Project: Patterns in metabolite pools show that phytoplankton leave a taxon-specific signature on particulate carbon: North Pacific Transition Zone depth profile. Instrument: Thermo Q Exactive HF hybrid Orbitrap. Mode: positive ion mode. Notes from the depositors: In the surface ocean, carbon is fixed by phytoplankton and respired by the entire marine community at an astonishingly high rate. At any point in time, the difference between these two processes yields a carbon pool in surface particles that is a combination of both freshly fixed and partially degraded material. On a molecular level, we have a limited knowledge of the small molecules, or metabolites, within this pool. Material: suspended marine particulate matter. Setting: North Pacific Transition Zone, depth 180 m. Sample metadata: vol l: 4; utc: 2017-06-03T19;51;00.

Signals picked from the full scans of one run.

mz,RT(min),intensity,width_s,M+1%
87.056,0.09,2.0e6,4,-
113.071,0.09,1.8e6,4,5
70.066,0.09,1.7e6,4,-
60.045,0.09,1.2e6,4,-
231.116,0.09,1.0e6,4,15
118.065,0.09,9.6e5,3,-
68.050,0.09,9.6e5,3,-
111.080,0.09,9.4e5,3,2
81.045,0.09,8.9e5,3,-
122.072,0.09,8.7e5,4,-
86.061,0.09,7.8e5,4,-
82.066,0.09,7.3e5,3,-
115.051,0.09,7.2e5,3,16
168.113,0.09,7.0e5,5,-
116.071,0.09,5.4e5,4,-
152.118,0.09,4.8e5,7,-
96.056,0.09,4.3e5,4,-
72.045,0.09,3.2e5,4,-
163.098,0.09,3.1e5,5,-
90.056,0.09,2.8e5,6,-
128.107,0.09,2.5e5,7,-
123.056,0.09,2.3e5,4,-
103.051,0.09,2.1e5,3,-
139.075,0.09,1.8e5,4,-
84.081,0.11,2.1e7,3,6
84.056,0.11,7.5e6,4,-
85.040,0.11,4.9e6,4,-
99.056,0.11,2.9e6,3,-
126.066,0.11,2.2e6,4,-
112.051,0.11,1.5e6,3,-
80.050,0.11,1.2e6,4,-
71.061,0.11,8.8e5,3,-
82.053,0.11,4.4e5,4,-
74.097,0.13,1.0e8,4,-
184.889,0.13,4.9e6,4,-
102.128,0.13,4.2e6,440,-
88.076,0.13,3.4e6,4,-
72.081,0.13,3.1e6,4,-
97.077,0.13,3.0e6,4,-
224.882,0.13,2.5e6,4,-
114.092,0.13,2.1e6,4,-
116.107,0.13,1.9e6,4,-
290.853,0.13,1.3e6,4,-
98.097,0.13,1.1e6,4,-
155.118,0.13,8.1e5,4,-
330.846,0.13,5.1e5,4,-
112.076,0.13,4.2e5,4,-
330.872,0.13,3.2e5,4,-
268.871,0.13,2.6e5,4,-
352.854,0.13,2.6e5,4,-
153.102,0.13,2.1e5,4,-
196.145,0.13,1.7e5,4,-
128.954,0.14,4.1e7,8,-
62.982,0.14,7.1e6,11,-
234.918,0.14,4.6e6,8,3
168.946,0.14,3.8e6,9,-
274.910,0.14,2.2e6,8,-
296.918,0.14,9.5e5,8,-
318.900,0.14,7.8e5,8,-
80.948,0.14,6.0e5,6,-
274.936,0.14,4.6e5,9,-
284.197,0.14,4.3e5,7,-
144.928,0.14,4.0e5,8,-
358.919,0.14,3.8e5,8,-
292.877,0.14,3.0e5,5,-
212.936,0.14,2.6e5,8,-
208.939,0.14,2.6e5,6,-
464.883,0.14,2.4e5,7,-
383.400,0.14,2.3e5,8,-
89.108,0.14,2.0e5,13,-
339.264,0.14,1.6e5,9,-
296.046,0.16,9.5e6,10,4
64.016,0.16,3.1e6,32,3
341.104,0.16,1.9e6,9,6
428.276,0.16,1.2e6,9,23
340.882,0.16,8.5e5,6,-
269.035,0.16,8.4e5,10,-
149.014,0.16,6.4e5,12,-
380.901,0.16,5.7e5,9,-
257.153,0.16,5.6e5,7,-
212.033,0.16,5.1e5,26,-
526.884,0.16,4.8e5,6,-
256.059,0.16,3.6e5,41,8
380.875,0.16,3.4e5,6,-
402.883,0.16,3.0e5,6,-
151.012,0.16,2.7e5,9,-
166.975,0.16,2.7e5,26,-
362.023,0.16,2.1e5,17,-
548.866,0.16,1.9e5,6,-
610.866,0.16,1.9e5,6,-
446.847,0.16,1.8e5,7,-
252.025,0.16,1.7e5,18,-
104.009,0.16,1.6e5,14,-
106.972,0.17,5.4e5,18,-
272.970,0.23,2.0e5,99,-
398.994,0.25,2.1e5,38,-
94.066,0.28,8.2e5,22,7
105.043,0.30,1.0e6,47,-
84.064,0.33,3.7e5,18,-
108.081,0.41,2.0e5,37,-
84.064,0.50,3.9e5,8,-
84.064,0.83,3.9e5,22,-
88.076,1.51,5.4e5,61,-
357.280,1.61,2.3e5,6,21
228.196,1.69,1.7e5,19,-
234.134,1.72,2.2e5,6,-
217.107,1.74,5.6e5,6,12
256.175,1.74,3.7e5,7,19
401.306,1.74,2.1e5,8,28
288.290,1.74,2.1e5,14,19
391.285,1.75,4.7e5,7,23
272.170,1.75,2.8e5,6,15
356.227,1.75,1.8e5,9,23
149.060,1.77,2.3e5,6,-
171.149,1.81,2.7e5,396,-
172.133,1.86,5.1e5,8,10
375.290,1.86,3.5e5,7,21
99.092,1.86,3.1e5,5,-
109.102,1.86,2.1e5,8,-
135.102,1.91,5.6e5,164,-
388.254,1.91,2.9e5,6,16
344.228,1.94,4.3e5,6,15
300.202,2.00,4.0e5,6,14
226.180,2.03,2.8e5,7,-
244.191,2.03,2.7e5,6,16
239.149,2.08,4.8e5,5,-
256.176,2.08,2.7e5,5,-
385.111,2.14,2.8e5,6,13
226.144,2.15,5.5e5,6,13
302.196,2.15,1.9e5,6,-
114.092,2.17,2.1e6,6,6
195.123,2.17,2.0e6,5,8
186.113,2.17,8.4e5,6,8
212.149,2.17,3.7e5,5,-
324.846,2.17,3.4e5,104,-
322.848,2.17,2.3e5,114,-
405.200,2.17,1.8e5,238,-
218.139,2.21,3.9e5,13,13
137.096,2.21,2.8e5,14,-
183.102,2.23,1.0e6,12,13
181.026,2.23,3.7e5,5,-
223.094,2.23,2.8e5,10,-
198.053,2.23,2.0e5,5,-
202.180,2.24,9.3e5,7,13
165.091,2.24,7.3e5,14,11
119.086,2.24,4.6e5,13,8
91.055,2.24,4.1e5,14,8
147.080,2.24,2.8e5,14,-
210.160,2.27,3.2e5,5,-
182.118,2.29,5.0e6,12,10
239.175,2.29,3.6e5,5,-
187.144,2.29,2.2e5,5,-
151.097,2.31,2.6e6,4,-
132.102,2.31,1.9e6,5,7
168.123,2.31,1.7e6,4,-
239.139,2.31,1.3e6,5,11
165.114,2.31,8.4e5,5,8
100.076,2.31,8.0e5,5,-
166.098,2.31,4.3e5,133,-
211.144,2.31,2.8e5,5,-
284.149,2.31,2.7e5,16,-
130.086,2.31,2.6e5,10,-
167.093,2.31,2.6e5,7,-
139.087,2.31,2.5e5,25,-
152.082,2.31,2.2e5,136,-
282.170,2.31,2.2e5,8,-
164.107,2.31,1.9e5,18,-
300.192,2.31,1.7e5,5,-
124.087,2.32,6.2e6,5,7
125.082,2.32,1.8e6,5,6
153.074,2.32,1.7e6,7,8
200.128,2.32,1.2e6,17,11
98.072,2.32,1.1e6,5,-
185.100,2.32,6.6e5,6,10
111.056,2.32,5.8e5,439,5
247.167,2.32,5.7e5,5,15
206.139,2.32,3.6e5,5,-
163.098,2.32,2.3e5,5,-
110.060,2.32,2.0e5,11,-
142.098,2.32,1.9e5,6,-
315.301,2.34,2.5e5,9,16
228.123,2.34,2.2e5,8,-
101.071,2.35,2.9e6,10,4
125.071,2.35,1.5e6,23,7
110.072,2.35,7.6e5,40,-
84.064,2.35,4.3e5,100,-
116.119,2.35,1.7e5,212,-
90.092,2.37,9.0e5,478,5
69.045,2.41,1.9e5,163,-
88.076,2.43,5.8e5,32,5
225.207,2.46,2.4e5,41,-
383.218,2.78,4.1e5,460,-
97.040,2.79,1.9e5,15,-
168.096,2.91,2.5e5,22,-
101.071,3.00,1.6e6,399,-
84.064,3.13,4.7e5,65,-
194.886,3.34,2.0e5,25,-
192.888,3.35,2.4e5,14,-
444.867,3.37,2.6e5,18,-
279.890,3.37,2.3e5,64,-
